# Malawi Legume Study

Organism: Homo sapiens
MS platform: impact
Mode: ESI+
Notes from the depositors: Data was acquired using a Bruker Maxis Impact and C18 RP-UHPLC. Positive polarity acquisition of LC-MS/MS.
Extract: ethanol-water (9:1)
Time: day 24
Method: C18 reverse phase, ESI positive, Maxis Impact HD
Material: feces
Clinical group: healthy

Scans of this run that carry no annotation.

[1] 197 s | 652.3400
1. 652.3418 | 1.000
2. 650.1863 | 0.116
3. 644.8699 | 0.119
4. 622.3361 | 0.116
5. 540.0710 | 0.112
6. 514.1908 | 0.116
7. 507.2744 | 0.116
8. 481.2585 | 0.170
9. 437.2234 | 0.130
10. 430.9845 | 0.123
11. 393.2007 | 0.119
12. 337.1034 | 0.332
13. 316.9990 | 0.112
14. 277.0871 | 0.126
15. 247.9603 | 0.141
16. 236.0684 | 0.116
17. 221.1429 | 0.137
18. 133.0822 | 0.119
19. 107.0524 | 0.112
20. 89.0631 | 0.112
21. 87.0428 | 0.119
22. 86.0889 | 0.119

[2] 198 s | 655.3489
1. 655.3514 | 1.000
2. 653.3391 | 0.125
3. 652.8588 | 0.147
4. 652.3480 | 0.301
5. 645.3632 | 0.046
6. 644.8676 | 0.046
7. 644.3641 | 0.080
8. 593.5974 | 0.047
9. 557.0027 | 0.033
10. 533.7103 | 0.028
11. 525.3034 | 0.031
12. 512.5156 | 0.040
13. 481.0180 | 0.029
14. 456.9947 | 0.030
15. 386.0216 | 0.037
16. 353.6691 | 0.038
17. 349.6759 | 0.033
18. 268.1653 | 0.030
19. 261.1373 | 0.052
20. 229.0559 | 0.037
21. 133.0730 | 0.039
22. 89.0584 | 0.040

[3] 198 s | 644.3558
1. 641.8570 | 0.524
2. 641.3406 | 0.836
3. 641.0211 | 0.738
4. 584.2595 | 0.541
5. 530.4603 | 0.541
6. 475.8760 | 0.541
7. 475.3858 | 0.524
8. 474.9004 | 0.541
9. 473.1308 | 0.443
10. 375.2027 | 0.590
11. 371.1941 | 0.443
12. 348.1078 | 0.606
13. 299.0276 | 0.492
14. 277.1310 | 0.508
15. 263.0811 | 0.492
16. 261.1094 | 0.557
17. 209.0213 | 0.459
18. 177.1121 | 1.000
19. 153.0487 | 0.443
20. 89.0571 | 0.787
21. 87.0454 | 0.524
22. 81.0700 | 0.606

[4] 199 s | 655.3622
1. 652.8399 | 0.449
2. 652.3500 | 0.989
3. 644.8761 | 0.438
4. 644.3508 | 1.000
5. 589.6309 | 0.348
6. 557.1483 | 0.360
7. 550.2167 | 0.360
8. 550.1749 | 0.348
9. 546.0446 | 0.348
10. 463.2671 | 0.360
11. 431.5233 | 0.337
12. 420.0335 | 0.393
13. 391.2261 | 0.405
14. 376.3182 | 0.472
15. 331.1761 | 0.663
16. 287.9716 | 0.405
17. 277.9590 | 0.348
18. 214.7865 | 0.348
19. 155.0688 | 0.517
20. 133.0838 | 0.888
21. 115.0637 | 0.326
22. 89.0575 | 0.888

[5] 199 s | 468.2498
1. 468.2457 | 0.771
2. 466.2401 | 0.242
3. 450.2117 | 0.127
4. 445.6643 | 0.114
5. 423.1808 | 0.114
6. 345.1768 | 0.183
7. 345.1529 | 0.118
8. 344.1735 | 1.000
9. 343.1581 | 0.167
10. 340.1434 | 0.121
11. 339.9032 | 0.127
12. 287.8807 | 0.121
13. 286.1642 | 0.141
14. 285.1401 | 0.157
15. 271.1103 | 0.105
16. 271.0039 | 0.124
17. 224.1317 | 0.170
18. 212.1251 | 0.134
19. 210.1222 | 0.111
20. 153.0230 | 0.157
21. 120.0787 | 0.108
22. 80.9466 | 0.108

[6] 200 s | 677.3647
1. 677.3628 | 1.000
2. 675.8481 | 0.048
3. 675.3813 | 0.110
4. 674.8596 | 0.133
5. 674.3535 | 0.303
6. 666.8406 | 0.060
7. 666.3741 | 0.193
8. 609.2930 | 0.040
9. 547.6207 | 0.042
10. 537.0068 | 0.035
11. 533.3114 | 0.041
12. 464.2517 | 0.034
13. 461.0136 | 0.034
14. 451.4684 | 0.039
15. 447.4361 | 0.036
16. 436.9599 | 0.039
17. 365.0312 | 0.036
18. 360.4280 | 0.036
19. 197.9491 | 0.040
20. 177.1111 | 0.054
21. 175.1170 | 0.035
22. 133.0860 | 0.075

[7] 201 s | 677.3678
1. 677.3666 | 1.000
2. 675.4187 | 0.090
3. 675.0872 | 0.046
4. 674.8647 | 0.163
5. 674.7061 | 0.048
6. 674.3567 | 0.290
7. 666.9207 | 0.053
8. 604.2462 | 0.045
9. 569.3219 | 0.062
10. 521.8987 | 0.053
11. 469.2525 | 0.043
12. 445.8926 | 0.047
13. 425.2094 | 0.048
14. 382.6685 | 0.046
15. 375.1822 | 0.046
16. 371.2059 | 0.089
17. 321.1190 | 0.069
18. 284.1803 | 0.048
19. 243.1212 | 0.073
20. 177.1121 | 0.050
21. 133.0940 | 0.043
22. 89.0614 | 0.075

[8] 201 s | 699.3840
1. 699.3861 | 1.000
2. 697.8418 | 0.068
3. 697.3408 | 0.094
4. 696.8709 | 0.149
5. 696.3539 | 0.145
6. 688.3774 | 0.162
7. 653.3392 | 0.068
8. 644.0176 | 0.088
9. 622.0347 | 0.086
10. 599.0010 | 0.070
11. 526.5756 | 0.059
12. 503.4279 | 0.074
13. 443.9705 | 0.061
14. 438.0155 | 0.072
15. 410.8745 | 0.061
16. 374.0079 | 0.067
17. 354.1704 | 0.059
18. 302.9506 | 0.059
19. 204.0901 | 0.068
20. 133.0847 | 0.098
21. 91.0756 | 0.065
22. 89.0611 | 0.078

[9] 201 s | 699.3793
1. 699.3811 | 1.000
2. 697.4442 | 0.068
3. 697.3736 | 0.092
4. 696.8691 | 0.253
5. 696.3697 | 0.210
6. 690.3888 | 0.050
7. 688.9035 | 0.054
8. 688.3820 | 0.066
9. 654.4527 | 0.064
10. 644.0068 | 0.154
11. 640.8188 | 0.050
12. 595.1715 | 0.075
13. 549.7101 | 0.054
14. 505.3324 | 0.054
15. 503.2842 | 0.083
16. 461.7733 | 0.053
17. 221.1362 | 0.056
18. 209.1337 | 0.051
19. 187.1187 | 0.049
20. 177.1099 | 0.095
21. 133.0862 | 0.056
22. 119.0674 | 0.056

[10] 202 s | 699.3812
1. 699.3794 | 1.000
2. 697.3760 | 0.155
3. 696.8732 | 0.378
4. 696.3754 | 0.322
5. 689.3892 | 0.135
6. 688.8894 | 0.186
7. 688.3791 | 0.127
8. 644.0145 | 0.235
9. 638.4943 | 0.076
10. 583.5608 | 0.088
11. 562.6411 | 0.088
12. 488.0302 | 0.063
13. 481.2631 | 0.065
14. 479.4408 | 0.065
15. 459.2620 | 0.096
16. 390.0842 | 0.063
17. 294.1784 | 0.063
18. 271.1535 | 0.065
19. 199.0864 | 0.084
20. 177.1022 | 0.067
21. 133.0787 | 0.069
22. 83.0212 | 0.073

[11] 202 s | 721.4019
1. 721.3913 | 1.000
2. 719.8702 | 0.093
3. 719.3976 | 0.079
4. 718.8815 | 0.328
5. 718.3779 | 0.167
6. 692.6340 | 0.077
7. 622.0352 | 0.115
8. 551.3312 | 0.064
9. 529.9258 | 0.093
10. 502.3366 | 0.064
11. 497.1812 | 0.073
12. 441.8100 | 0.066
13. 427.4828 | 0.070
14. 426.8814 | 0.075
15. 376.0352 | 0.068
16. 373.0977 | 0.079
17. 362.1646 | 0.073
18. 333.1200 | 0.081
19. 321.1368 | 0.070
20. 186.9727 | 0.073
21. 183.9689 | 0.088
22. 136.1820 | 0.099

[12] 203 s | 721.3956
1. 721.3956 | 1.000
2. 719.3880 | 0.074
3. 718.8997 | 0.211
4. 718.7701 | 0.073
5. 718.3845 | 0.174
6. 710.8973 | 0.052
7. 710.4084 | 0.073
8. 695.3276 | 0.041
9. 662.7783 | 0.042
10. 636.2012 | 0.042
11. 625.5691 | 0.055
12. 617.9667 | 0.042
13. 560.2587 | 0.041
14. 557.7005 | 0.042
15. 493.3751 | 0.041
16. 490.3249 | 0.038
17. 469.1244 | 0.040
18. 393.2040 | 0.045
19. 353.1221 | 0.038
20. 351.1780 | 0.040
21. 175.0939 | 0.038
22. 133.0860 | 0.047
